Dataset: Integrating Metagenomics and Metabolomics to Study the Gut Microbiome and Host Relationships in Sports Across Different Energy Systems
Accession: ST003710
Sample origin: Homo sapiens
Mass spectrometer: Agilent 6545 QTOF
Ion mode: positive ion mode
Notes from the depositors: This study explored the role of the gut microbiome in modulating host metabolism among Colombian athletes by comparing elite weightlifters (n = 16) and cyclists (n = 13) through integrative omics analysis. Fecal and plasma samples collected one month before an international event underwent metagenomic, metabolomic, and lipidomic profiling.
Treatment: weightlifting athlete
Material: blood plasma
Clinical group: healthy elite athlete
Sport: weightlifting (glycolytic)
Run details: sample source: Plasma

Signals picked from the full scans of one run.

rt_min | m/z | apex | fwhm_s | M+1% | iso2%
14.45 | 800.539 | 1.6e3 | 18 | - | -
14.45 | 916.516 | 1.6e3 | 30 | - | -
14.45 | 569.431 | 1.5e3 | 19 | - | -
14.45 | 690.562 | 1.3e3 | 20 | - | -
14.45 | 631.482 | 1.2e3 | 23 | - | -
14.46 | 355.070 | 3.6e3 | 4 | - | -
14.46 | 767.535 | 1.9e3 | 10 | - | -
14.46 | 890.528 | 1.6e3 | 19 | 68 | -
14.46 | 767.634 | 1.3e3 | 10 | - | -
14.48 | 100.957 | 6.7e3 | 130 | - | -
14.48 | 716.517 | 5.7e3 | 6 | 50 | -
14.48 | 930.492 | 2.8e3 | 137 | - | -
14.48 | 149.059 | 2.4e3 | 48 | - | -
14.48 | 551.468 | 1.8e3 | 36 | - | -
14.48 | 556.442 | 1.2e3 | 13 | - | -
14.50 | 587.424 | 2.6e3 | 12 | - | -
14.50 | 543.399 | 2.4e3 | 13 | - | -
14.50 | 864.490 | 2.0e3 | 52 | - | -
14.50 | 798.653 | 1.6e3 | 5 | - | -
14.50 | 858.599 | 1.5e3 | 6 | - | -
14.50 | 922.480 | 1.5e3 | 8 | - | -
14.50 | 339.271 | 1.5e3 | 10 | - | -
14.50 | 575.468 | 1.4e3 | 10 | - | -
14.50 | 764.605 | 1.3e3 | 8 | - | -
14.51 | 887.510 | 1.3e3 | 16 | - | -
14.51 | 868.520 | 1.3e3 | 10 | - | -
14.53 | 533.383 | 5.7e3 | 5 | - | -
14.53 | 565.413 | 2.4e3 | 11 | 70 | -
14.53 | 87.936 | 2.2e3 | 64 | - | -
14.53 | 776.557 | 1.5e3 | 9 | - | -
14.53 | 685.565 | 1.3e3 | 7 | - | -
14.53 | 856.714 | 1.3e3 | 11 | - | -
14.55 | 904.479 | 7.0e3 | 59 | - | -
14.55 | 336.327 | 6.3e3 | 11 | - | -
14.55 | 414.301 | 3.9e3 | 4 | - | -
14.55 | 453.358 | 2.9e3 | 12 | - | -
14.55 | 493.350 | 2.3e3 | 6 | - | -
14.55 | 862.505 | 2.0e3 | 86 | - | -
14.55 | 861.500 | 1.7e3 | 14 | - | -
14.56 | 672.491 | 6.1e3 | 6 | 46 | -
14.56 | 435.347 | 2.1e3 | 38 | - | -
14.56 | 751.560 | 1.9e3 | 5 | - | -
14.56 | 105.033 | 1.5e3 | 22 | - | -
14.56 | 393.321 | 1.5e3 | 29 | - | -
14.56 | 813.551 | 1.4e3 | 13 | - | -
14.56 | 403.360 | 1.4e3 | 14 | - | -
14.56 | 911.517 | 1.2e3 | 12 | - | -
14.56 | 801.682 | 1.2e3 | 11 | - | -
14.58 | 552.403 | 4.3e3 | 5 | - | -
14.58 | 543.900 | 1.6e3 | 8 | - | -
14.58 | 902.492 | 1.1e3 | 12 | - | -
14.60 | 883.496 | 2.4e3 | 59 | - | -
14.60 | 319.298 | 2.0e3 | 7 | - | -
14.60 | 378.297 | 1.9e3 | 6 | - | -
14.60 | 391.358 | 1.9e3 | 6 | - | -
14.60 | 475.340 | 1.7e3 | 5 | - | -
14.60 | 601.477 | 1.4e3 | 12 | - | -
14.60 | 389.343 | 1.3e3 | 12 | - | -
14.60 | 923.493 | 1.3e3 | 38 | - | -
14.60 | 925.478 | 1.2e3 | 6 | - | -
14.61 | 57.935 | 4.1e3 | 120 | - | -
14.61 | 521.386 | 3.8e3 | 6 | 61 | -
14.61 | 390.313 | 3.1e3 | 10 | - | -
14.61 | 412.296 | 2.6e3 | 8 | - | -
14.61 | 337.330 | 2.1e3 | 11 | - | -
14.61 | 890.518 | 2.0e3 | 43 | - | -
14.61 | 461.325 | 2.0e3 | 8 | - | -
14.61 | 482.406 | 1.9e3 | 5 | - | -
14.61 | 433.368 | 1.8e3 | 16 | - | -
14.61 | 858.494 | 1.6e3 | 34 | - | -
14.61 | 746.643 | 1.6e3 | 8 | - | -
14.61 | 717.559 | 1.3e3 | 8 | - | -
14.63 | 905.482 | 4.4e3 | 59 | - | -
14.63 | 335.295 | 2.6e3 | 8 | - | -
14.63 | 684.563 | 2.4e3 | 27 | - | -
14.63 | 468.389 | 2.0e3 | 19 | - | -
14.63 | 924.487 | 1.7e3 | 54 | - | -
14.63 | 561.414 | 1.3e3 | 8 | - | -
14.63 | 715.578 | 1.3e3 | 15 | - | -
14.63 | 892.517 | 1.2e3 | 21 | - | -
14.65 | 573.454 | 6.0e3 | 5 | 42 | -
14.65 | 493.389 | 4.8e3 | 4 | - | -
14.65 | 519.405 | 4.6e3 | 5 | - | -
14.65 | 559.398 | 3.3e3 | 7 | - | -
14.65 | 577.408 | 1.9e3 | 6 | - | -
14.65 | 789.675 | 1.9e3 | 21 | - | -
14.65 | 533.456 | 1.5e3 | 32 | - | -
14.65 | 477.357 | 1.5e3 | 14 | - | -
14.65 | 512.416 | 1.5e3 | 28 | - | -
14.65 | 115.964 | 1.5e3 | 12 | - | -
14.65 | 502.396 | 1.2e3 | 7 | - | -
14.66 | 161.096 | 5.2e3 | 5 | - | -
14.66 | 499.372 | 2.4e3 | 7 | - | -
14.66 | 886.509 | 2.2e3 | 78 | - | -
14.66 | 921.458 | 1.8e3 | 55 | - | -
14.66 | 149.035 | 1.7e3 | 8 | - | -
14.66 | 499.403 | 1.2e3 | 7 | - | -
14.66 | 424.363 | 1.2e3 | 20 | - | -
14.68 | 888.520 | 2.2e3 | 59 | - | -
14.68 | 948.476 | 1.7e3 | 21 | - | -
14.68 | 912.523 | 1.7e3 | 25 | - | -
14.68 | 897.455 | 1.2e3 | 20 | - | -
14.69 | 310.311 | 7.8e3 | 6 | - | -
14.69 | 788.349 | 2.0e3 | 13 | - | -
14.69 | 479.334 | 2.0e3 | 29 | - | -
14.69 | 741.561 | 1.5e3 | 10 | - | -
14.69 | 731.543 | 1.3e3 | 10 | - | -
14.69 | 627.535 | 1.2e3 | 7 | - | -
14.71 | 816.639 | 2.1e3 | 37 | - | -
14.71 | 141.113 | 1.8e3 | 9 | - | -
14.71 | 751.549 | 1.3e3 | 9 | - | -
14.73 | 678.506 | 5.3e3 | 137 | - | -
14.73 | 774.596 | 5.2e3 | 35 | - | -
14.73 | 313.147 | 3.4e3 | 4 | - | -
14.73 | 778.572 | 3.2e3 | 21 | 52 | -
14.73 | 797.453 | 3.2e3 | 32 | - | -
14.73 | 826.560 | 2.2e3 | 17 | - | -
14.73 | 513.356 | 2.2e3 | 11 | - | -
14.73 | 853.554 | 2.1e3 | 10 | - | -
14.73 | 803.542 | 1.9e3 | 10 | - | -
14.73 | 727.572 | 1.8e3 | 12 | - | -
14.73 | 502.329 | 1.6e3 | 27 | - | -
14.73 | 872.543 | 1.6e3 | 43 | - | -
14.73 | 521.422 | 1.4e3 | 14 | - | -
14.73 | 157.049 | 1.4e3 | 4 | - | -
14.73 | 743.629 | 1.3e3 | 8 | - | -
14.74 | 776.522 | 6.5e3 | 7 | - | -
14.74 | 820.583 | 4.2e3 | 38 | 54 | -
14.74 | 788.557 | 4.0e3 | 17 | - | -
14.74 | 807.629 | 3.7e3 | 24 | - | -
14.74 | 831.634 | 2.8e3 | 10 | - | -
14.74 | 823.539 | 2.7e3 | 11 | - | -
14.74 | 773.653 | 1.7e3 | 38 | - | -
14.74 | 776.602 | 1.7e3 | 6 | - | -
14.74 | 848.620 | 1.4e3 | 8 | - | -
14.74 | 802.572 | 1.4e3 | 21 | - | -
14.74 | 339.272 | 1.4e3 | 5 | - | -
14.74 | 139.003 | 1.3e3 | 8 | - | -
14.74 | 781.675 | 1.3e3 | 9 | - | -
14.74 | 575.465 | 1.3e3 | 7 | - | -
14.74 | 212.238 | 1.3e3 | 16 | - | -
14.74 | 859.602 | 1.2e3 | 6 | - | -
14.74 | 587.456 | 1.1e3 | 8 | - | -
14.76 | 510.452 | 4.7e3 | 4 | - | -
14.76 | 640.538 | 2.7e3 | 16 | - | -
14.76 | 836.667 | 1.9e3 | 40 | - | -
14.76 | 714.504 | 1.5e3 | 5 | - | -
14.76 | 477.392 | 1.5e3 | 7 | - | -
14.76 | 754.657 | 1.2e3 | 11 | - | -
14.76 | 727.509 | 1.2e3 | 7 | - | -
14.78 | 503.411 | 3.5e3 | 4 | - | -
14.78 | 730.591 | 2.7e3 | 102 | - | -
14.78 | 719.540 | 1.6e3 | 54 | - | -
14.78 | 946.470 | 1.6e3 | 27 | - | -
14.78 | 543.428 | 1.4e3 | 12 | - | -
14.78 | 861.506 | 1.3e3 | 7 | - | -
14.79 | 429.373 | 4.3e3 | 34 | - | -
14.79 | 311.314 | 2.6e3 | 26 | - | -
14.79 | 543.401 | 2.5e3 | 7 | - | -
14.79 | 890.498 | 1.6e3 | 13 | - | -
14.79 | 115.964 | 1.5e3 | 9 | - | -
14.79 | 791.626 | 1.5e3 | 32 | - | -
14.79 | 800.543 | 1.3e3 | 15 | - | -
14.79 | 285.335 | 1.2e3 | 7 | - | -
14.81 | 239.237 | 6.5e3 | 4 | - | -
14.81 | 109.101 | 5.0e3 | 14 | - | -
14.81 | 465.217 | 4.7e3 | 4 | - | -
14.81 | 57.070 | 3.0e3 | 7 | - | -
14.81 | 473.364 | 2.6e3 | 13 | - | -
14.81 | 97.101 | 2.5e3 | 9 | - | -
14.81 | 137.133 | 2.0e3 | 4 | - | -
14.81 | 349.296 | 1.6e3 | 11 | - | -
14.81 | 149.036 | 1.6e3 | 7 | - | -
14.81 | 589.446 | 1.5e3 | 9 | - | -
14.83 | 878.463 | 1.9e3 | 26 | - | -
14.83 | 163.075 | 1.8e3 | 7 | - | -
14.83 | 805.667 | 1.5e3 | 13 | - | -
14.83 | 586.503 | 1.4e3 | 10 | - | -
14.83 | 595.492 | 1.2e3 | 10 | - | -
14.84 | 379.227 | 7.6e3 | 5 | - | -
14.86 | 509.382 | 8.3e3 | 4 | - | -
14.86 | 499.377 | 2.6e3 | 11 | - | -
14.86 | 733.609 | 2.3e3 | 23 | - | -
14.86 | 896.454 | 1.7e3 | 55 | - | -
14.86 | 916.518 | 1.5e3 | 10 | - | -
14.86 | 114.091 | 1.4e3 | 42 | - | -
14.86 | 299.258 | 1.3e3 | 4 | - | -
14.88 | 250.087 | 7.1e3 | 4 | - | -
14.88 | 232.076 | 3.1e3 | 4 | - | -
14.88 | 628.376 | 2.2e3 | 85 | - | -
14.88 | 516.375 | 1.5e3 | 11 | - | -
14.89 | 536.468 | 6.1e3 | 5 | 39 | -
14.89 | 414.431 | 4.0e3 | 7 | - | -
14.89 | 932.507 | 3.8e3 | 32 | - | -
14.89 | 470.421 | 1.8e3 | 11 | - | -
14.89 | 774.647 | 1.7e3 | 10 | - | -
14.89 | 147.116 | 1.6e3 | 6 | - | -
14.89 | 575.391 | 1.6e3 | 17 | - | -
14.91 | 574.386 | 2.5e3 | 7 | - | -
14.91 | 119.086 | 2.4e3 | 35 | - | -
